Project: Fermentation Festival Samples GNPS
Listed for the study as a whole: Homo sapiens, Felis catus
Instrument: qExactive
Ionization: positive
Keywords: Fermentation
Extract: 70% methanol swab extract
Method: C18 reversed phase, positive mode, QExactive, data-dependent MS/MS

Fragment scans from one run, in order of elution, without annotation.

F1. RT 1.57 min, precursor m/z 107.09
high (over 25%): 105.0701 | mid (5 to 25%): 105.0452

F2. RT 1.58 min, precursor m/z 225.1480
high (over 25%): 123.1168, 207.1375 | mid (5 to 25%): 105.0338, 107.0856, 109.1013, 119.0858, 121.1012, 123.0809, 125.0596, 125.0961, 137.0960, 147.0802, 147.1166, 149.0961, 161.0960, 161.1327, 165.1273, 189.1268, 196.9039, 207.1009, 225.1482 | low (up to 5%): 214.9145

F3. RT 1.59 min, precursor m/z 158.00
high (over 25%): 106.9922, 125.0025 | low (up to 5%): 111.9686, 158.0027

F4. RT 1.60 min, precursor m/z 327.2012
high (over 25%): 133.0858 | mid (5 to 25%): 177.1117

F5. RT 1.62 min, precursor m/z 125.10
high (over 25%): 107.0858, 125.0962 | low (up to 5%): 105.0702

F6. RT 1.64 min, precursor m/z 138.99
high (over 25%): 115.9701 | mid (5 to 25%): 121.0285

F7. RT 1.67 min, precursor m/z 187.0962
high (over 25%): 123.0805 | mid (5 to 25%): 105.0703, 141.0910, 151.0752, 169.0858, 187.0956

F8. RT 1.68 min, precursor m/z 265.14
high (over 25%): 265.1406 | mid (5 to 25%): 207.0990, 242.0569 | low (up to 5%): 205.1219

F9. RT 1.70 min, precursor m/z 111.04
high (over 25%): 111.0807 | mid (5 to 25%): 111.0446

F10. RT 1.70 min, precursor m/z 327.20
high (over 25%): 133.0859 | mid (5 to 25%): 177.1119

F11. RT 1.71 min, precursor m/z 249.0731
high (over 25%): 159.0803, 161.0958, 189.0912 | mid (5 to 25%): 115.1222, 133.0651, 150.0677, 173.0949, 187.0745, 204.0780, 231.1010, 249.0713

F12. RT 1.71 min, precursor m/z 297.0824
high (over 25%): 281.0519, 283.0299 | mid (5 to 25%): 133.0638, 135.0794, 193.8203, 225.0420, 237.0907, 255.9096
